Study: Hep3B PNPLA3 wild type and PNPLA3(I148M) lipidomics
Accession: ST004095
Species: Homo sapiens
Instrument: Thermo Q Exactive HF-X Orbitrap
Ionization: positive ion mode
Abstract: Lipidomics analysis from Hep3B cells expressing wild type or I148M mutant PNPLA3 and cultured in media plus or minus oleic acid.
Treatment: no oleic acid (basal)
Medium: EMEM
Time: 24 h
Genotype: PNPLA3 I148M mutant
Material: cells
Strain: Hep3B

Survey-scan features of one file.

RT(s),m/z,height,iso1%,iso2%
882,689.5906,5.9e5,-,-
883,1333.8329,1.2e6,77,27
883,844.6068,9.3e5,-,-
883,609.6041,5.3e5,-,-
883,1124.7658,6.9e5,64,-
883,214.4428,6.8e5,-,-
883,712.5864,5.9e5,-,-
884,839.6352,3.0e6,-,-
884,988.7304,1.2e6,59,31
884,1251.8291,5.3e5,-,-
885,845.6102,5.1e5,-,-
886,840.6463,4.2e6,49,19
886,602.5479,7.7e5,-,-
886,580.5656,6.3e5,-,-
886,568.5663,5.3e5,-,-
887,562.5561,7.3e5,32,-
888,707.4999,2.7e6,41,-
888,341.3050,1.0e6,30,-
888,669.5448,5.3e5,52,-
888,581.5699,5.0e5,-,-
889,686.5726,6.9e6,46,-
889,691.5273,5.0e6,49,-
889,713.5837,5.4e5,-,-
892,776.6167,3.8e6,51,13
893,781.5837,9.6e5,-,-
893,725.6873,9.2e5,-,-
893,654.5794,8.4e5,60,-
893,614.5869,7.2e5,34,-
894,1151.8139,2.1e6,63,32
894,1156.7697,1.8e6,79,29
894,227.0702,1.3e6,-,-
894,632.5977,7.7e5,42,-
894,630.6177,6.0e5,43,-
894,788.7036,4.9e5,-,-
895,693.5429,5.0e6,50,12
895,723.6015,4.1e6,-,-
895,614.4837,1.9e6,-,-
895,707.6052,1.9e6,50,15
895,1027.9129,1.3e6,-,-
896,688.5875,5.7e6,49,11
896,709.5174,2.2e6,43,15
896,1005.8562,1.2e6,67,30
896,671.5611,1.2e6,48,-
896,868.6064,7.9e5,-,-
896,739.5726,5.7e5,48,-
897,831.6948,7.0e5,-,-
897,415.3203,5.6e5,-,-
898,745.6562,4.7e6,46,13
898,729.6612,2.2e6,43,-
898,724.6049,1.9e6,-,-
898,271.1514,9.4e5,-,-
898,1028.9169,9.1e5,45,-
899,735.5323,1.7e6,45,13
899,796.6657,1.4e6,51,-
899,697.5770,8.5e5,46,-
899,818.6463,7.7e5,34,-
899,741.6136,6.9e5,-,-
900,714.6032,5.3e6,59,14
900,719.5587,4.5e6,54,13
900,821.6509,1.2e6,-,-
900,823.6402,1.1e6,25,-
900,828.6923,8.0e5,-,-
900,794.5685,5.4e5,47,-
901,1484.9193,1.1e6,85,40
903,1337.8676,1.8e6,78,34
903,496.4207,1.0e6,-,-
904,804.5902,6.2e6,50,20
904,761.6508,2.6e6,41,-
904,818.5907,1.9e6,51,23
904,658.5101,1.6e6,-,-
904,668.6173,1.2e6,-,-
904,1354.8938,9.7e5,67,43
904,798.6371,5.2e5,-,-
905,607.4696,6.0e6,45,12
905,1150.7828,2.2e6,66,41
905,1201.9924,1.1e6,79,-
905,829.6849,7.5e5,-,-
905,1155.0471,5.7e6,67,28
905,1281.8406,5.6e6,65,34
905,663.4535,3.5e6,46,11
905,822.6368,2.0e6,-,-
905,569.5136,9.9e5,50,-
905,1175.9772,8.7e5,71,35
905,681.4835,7.2e5,-,-
905,1303.8229,6.1e5,69,32
905,275.2774,5.4e5,-,-
906,604.6020,1.0e6,63,-
906,848.6150,7.8e5,53,-
906,723.5094,7.4e5,69,-
906,703.6543,6.5e5,-,-
907,1125.7986,3.2e6,71,29
907,595.5295,2.4e6,37,9
907,330.2638,5.9e5,-,-
908,1207.0780,5.7e6,86,38
908,1130.7529,1.9e6,61,37
908,680.4807,1.6e6,-,-
908,1090.7602,9.5e5,73,25
908,214.4430,7.0e5,-,-
909,688.5869,2.0e6,-,-
909,1228.0071,1.1e6,68,35
909,679.4820,9.4e5,-,-
910,1233.0942,3.7e6,87,43
910,621.5449,2.3e6,48,12
910,802.6772,1.2e6,26,-
910,265.2525,8.3e5,-,-
910,367.3207,8.2e5,-,-
911,659.5011,6.5e6,49,16
911,1259.1088,1.2e6,77,40
911,1254.0226,6.9e5,97,-
911,302.3052,5.6e5,-,-
911,1001.9051,5.6e5,-,-
912,1264.0636,3.7e6,65,34
912,274.2739,2.8e6,-,-
913,1262.0502,2.2e6,87,-
913,361.2736,2.1e6,26,-
913,770.6504,1.6e6,46,14
913,287.2368,1.0e6,-,-
913,1257.0948,6.8e5,59,-
913,1283.1117,6.4e5,110,-
914,645.5457,6.4e6,45,14
914,1288.0659,2.9e6,89,43
914,972.7348,2.0e6,65,24
914,627.5338,1.1e6,44,-
914,890.6633,9.5e5,-,-
914,718.5964,5.4e5,45,-
914,269.2263,5.3e5,-,-
914,752.6397,5.2e5,-,-
915,798.6006,5.0e6,47,16
915,828.6476,2.4e6,-,-
915,730.5743,2.0e6,43,-
915,1312.0657,1.7e6,107,61
915,846.6376,1.6e6,66,-
915,837.6191,8.6e5,-,-
915,824.6155,4.4e6,58,17
915,552.5716,1.7e6,46,-
915,689.5877,1.2e6,35,-
915,806.6067,9.8e5,41,-
915,311.2579,7.2e5,-,-
915,1070.7015,5.0e5,-,-
917,891.6666,5.7e5,76,-
917,826.6787,3.9e6,52,13
917,808.6664,1.4e6,68,-
917,988.7298,7.7e5,65,33
919,693.5433,1.9e6,48,16
920,688.5874,2.2e6,-,-
920,825.6869,1.6e6,-,-
920,822.6000,1.5e6,54,-
920,829.6490,1.2e6,34,-
920,709.5177,8.5e5,54,-
920,795.6367,4.9e5,46,-
922,1027.9126,1.3e6,-,-
922,708.6091,1.0e6,-,-
922,749.6069,9.6e5,51,-
923,744.6484,8.1e5,-,-
924,1005.8566,1.2e6,-,-
925,803.6351,3.1e6,30,-
925,724.6048,2.4e6,-,-
926,669.5431,1.2e6,48,-
926,1156.7704,7.4e5,62,26
926,802.5729,5.2e5,42,-
927,1134.7877,3.5e6,63,30
927,946.7191,2.2e6,52,23
927,866.6632,1.6e6,60,20
927,796.6675,1.1e6,47,-
927,369.3515,8.0e5,-,-
927,1151.8147,6.1e5,80,44
928,802.6322,6.1e6,-,-
928,642.5796,4.7e6,46,12
928,620.5978,4.6e6,47,10
928,602.5872,4.4e6,41,10
928,1265.8464,2.1e6,79,32
928,664.6356,1.5e6,-,-
928,1325.8675,6.9e5,66,35
928,658.5538,5.0e5,34,-
930,892.6517,1.3e6,53,-
930,634.6132,6.4e5,51,-
930,578.5873,3.4e6,44,10
930,600.5699,8.2e5,39,-
932,605.5113,4.9e5,58,-
932,594.5820,5.6e6,44,11
932,576.5715,5.5e6,40,-
932,616.5641,4.4e6,41,11
932,643.5273,3.3e6,39,9
932,638.5722,2.4e6,56,-
932,933.2701,2.0e6,-,-
932,934.2705,2.0e6,86,46
932,772.6206,1.5e6,-,-
932,638.6192,1.2e6,-,-
932,659.5016,1.1e6,37,-
932,341.3051,5.6e5,-,-
933,217.1046,6.2e5,-,-
935,707.6058,1.8e6,-,-
935,647.4589,1.3e6,56,-
935,1028.9166,1.0e6,-,-
937,972.7341,1.7e6,70,25
937,874.6308,1.2e6,55,20
937,1054.7066,8.2e5,72,30
938,686.6560,4.6e6,51,-
938,691.6108,1.0e6,-,-
938,652.6223,7.7e5,55,-
